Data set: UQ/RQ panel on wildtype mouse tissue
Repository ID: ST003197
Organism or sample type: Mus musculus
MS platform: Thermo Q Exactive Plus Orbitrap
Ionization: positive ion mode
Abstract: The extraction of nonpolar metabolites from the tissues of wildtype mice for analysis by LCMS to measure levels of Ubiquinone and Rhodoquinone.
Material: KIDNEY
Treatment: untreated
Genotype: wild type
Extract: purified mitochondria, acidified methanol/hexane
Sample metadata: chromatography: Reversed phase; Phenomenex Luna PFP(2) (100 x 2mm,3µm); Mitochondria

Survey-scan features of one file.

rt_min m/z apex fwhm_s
0.85 722.611 4.8e4 2
0.85 861.526 3.8e4 4
0.85 800.546 3.2e4 1
0.86 731.609 6.4e4 5
0.86 950.525 3.5e4 2
0.86 863.582 7.5e4 4
0.86 853.522 7.5e4 9
0.86 903.573 4.5e4 9
0.86 867.479 3.6e4 3
0.87 857.545 7.8e4 1
0.87 866.453 5.0e4 6
0.87 924.737 5.6e4 34
0.87 862.622 4.2e4 8
0.88 839.530 7.1e4 5
0.88 934.532 6.8e4 7
0.88 824.460 4.9e4 3
0.88 825.474 4.7e4 11
0.88 931.582 3.8e4 3
0.88 775.540 6.3e4 3
0.88 800.539 3.6e4 3
0.88 848.615 3.3e4 2
0.89 878.564 4.6e4 3
0.89 882.499 4.0e4 4
0.89 773.477 6.8e4 1
0.90 892.509 5.7e4 2
0.90 824.613 3.5e4 8
0.90 749.531 3.4e4 2
0.90 823.464 5.2e4 2
0.91 722.611 4.4e4 1
0.91 882.497 4.0e4 2
0.91 845.555 3.6e4 2
0.91 842.593 3.3e4 2
0.91 864.597 7.5e4 1
0.92 822.620 9.5e4 9
0.92 883.531 6.1e4 2
0.92 935.544 3.8e4 7
0.92 862.645 4.9e4 2
0.92 858.524 7.5e4 1
0.92 722.593 3.7e4 2
0.93 708.490 8.5e4 2
0.93 877.550 5.7e4 7
0.93 823.480 5.2e4 16
0.93 914.574 3.8e4 2
0.93 829.553 7.0e4 22
0.93 749.515 4.2e4 1
0.93 931.594 3.8e4 1
0.93 842.597 4.1e4 3
0.93 600.501 3.5e4 2
0.93 824.461 5.6e4 4
0.94 709.494 3.6e4 2
0.94 702.542 5.6e4 1
0.94 884.524 1.2e5 60
0.94 741.526 7.7e4 52
0.94 731.606 6.8e4 5
0.94 891.586 3.9e4 1
0.94 800.537 3.7e4 3
0.95 600.512 4.0e4 1
0.95 664.461 1.2e5 3
0.95 722.610 5.3e4 2
0.95 875.512 3.2e4 1
0.96 861.533 3.6e4 4
0.96 802.563 4.8e4 23
0.96 867.478 3.4e4 5
0.96 864.594 7.7e4 4
0.96 866.452 5.4e4 5
0.97 860.508 5.8e4 7
0.97 957.516 4.3e4 1
0.97 908.626 5.8e4 4
0.97 866.474 3.4e4 1
0.98 620.436 1.2e5 2
0.98 944.492 3.5e4 10
0.98 957.528 5.0e4 1
0.99 927.749 6.6e4 4
0.99 931.584 3.6e4 2
0.99 802.695 8.1e4 9
0.99 926.528 4.9e4 4
0.99 833.242 4.5e4 74
0.99 925.511 7.9e4 25
0.99 822.624 8.9e4 14
0.99 731.602 7.4e4 6
0.99 824.466 4.6e4 3
0.99 737.585 5.2e4 13
1.00 857.549 8.2e4 2
1.00 878.571 4.9e4 1
1.00 706.544 3.3e4 12
1.00 864.582 7.1e4 1
1.00 957.518 5.2e4 3
1.01 899.733 5.9e4 57
1.01 738.538 5.6e4 20
1.01 850.496 4.7e4 2
1.01 893.514 4.0e4 12
1.01 803.553 3.8e4 1
1.01 862.623 4.1e4 6
1.02 853.533 6.5e4 3
1.02 903.582 6.3e4 1
1.02 925.744 3.4e4 13
1.02 803.555 3.2e4 6
1.02 860.515 5.1e4 2
1.03 866.474 4.3e4 2
1.03 878.566 3.6e4 1
1.03 855.566 3.8e4 5
1.03 842.595 3.7e4 9
1.03 862.643 4.6e4 1
1.03 908.630 5.8e4 4
1.03 722.497 3.5e4 4
1.04 861.542 3.9e4 2
1.04 942.475 4.1e4 1
1.04 802.700 6.6e4 2
1.04 859.537 6.6e4 2
1.04 927.753 7.4e4 9
1.05 864.588 7.4e4 5
1.05 853.521 6.4e4 3
1.05 688.519 1.1e5 2
1.05 857.557 8.7e4 4
1.05 892.504 6.1e4 9
1.05 914.573 4.1e4 19
1.05 854.569 5.9e4 1
1.05 883.522 5.9e4 4
1.05 678.475 5.3e4 4
1.05 877.538 4.3e4 2
1.06 862.622 3.9e4 4
1.06 934.535 7.3e4 12
1.06 731.607 5.4e4 2
1.06 850.500 4.0e4 4
1.06 743.559 5.8e4 42
1.07 878.571 4.9e4 1
1.07 903.574 4.7e4 5
1.07 867.476 3.5e4 5
1.07 823.622 3.3e4 12
1.07 854.576 7.1e4 6
1.07 944.489 3.5e4 1
1.07 891.585 3.3e4 4
1.08 824.460 4.8e4 3
1.08 825.475 4.4e4 4
1.08 645.493 4.6e4 2
1.08 692.523 5.5e4 1
1.09 634.450 5.5e4 5
1.09 832.245 5.3e4 13
1.09 942.482 4.8e4 2
1.09 931.614 4.6e4 2
1.09 861.532 5.1e4 2
1.09 878.572 4.6e4 2
1.09 802.563 5.3e4 6
1.10 731.602 6.0e4 1
1.10 858.520 8.1e4 7
1.10 926.527 5.2e4 8
1.10 850.484 4.1e4 1
1.11 802.697 6.6e4 4
1.11 942.476 4.4e4 1
1.11 861.539 3.7e4 1
1.11 600.463 1.1e5 3
1.11 883.525 5.8e4 4
1.11 957.526 5.3e4 6
1.11 866.453 5.4e4 15
1.11 802.569 4.9e4 2
1.11 839.531 6.8e4 18
1.12 692.530 5.6e4 19
1.12 944.484 3.6e4 2
1.12 862.643 4.0e4 1
1.12 931.586 3.6e4 1
1.12 864.583 7.3e4 2
1.12 886.545 6.4e4 45
1.12 882.497 3.8e4 3
1.13 601.514 4.5e4 3
1.13 874.500 3.8e4 6
1.13 861.529 3.4e4 2
1.14 860.508 6.2e4 7
1.14 825.477 4.3e4 20
1.14 853.522 6.8e4 5
1.14 850.483 4.6e4 2
1.14 636.544 4.1e4 15
1.14 731.605 5.8e4 6
1.14 802.558 4.6e4 2
1.15 600.503 4.2e4 43
1.15 737.585 4.0e4 2
1.15 764.612 6.9e4 2
1.15 903.573 3.7e4 1
1.15 855.565 3.7e4 13
1.15 854.580 6.7e4 8
1.16 877.548 5.1e4 8
1.16 862.619 4.0e4 4
1.16 857.566 7.9e4 3
1.16 942.481 4.6e4 7
1.16 864.585 6.6e4 6
1.17 832.243 4.7e4 6
1.17 867.474 3.3e4 7
1.17 850.481 4.0e4 2
1.17 891.588 3.2e4 2
1.17 883.520 5.9e4 10
1.17 769.265 5.7e4 4
1.17 903.586 5.2e4 14
1.17 722.594 3.9e4 4
1.17 737.579 3.8e4 1
1.17 893.519 3.6e4 14
1.18 845.555 3.6e4 2
1.18 749.532 3.3e4 4
1.18 866.470 3.3e4 1
1.19 903.571 4.2e4 1
1.19 914.586 3.5e4 1
1.19 765.543 6.8e4 9
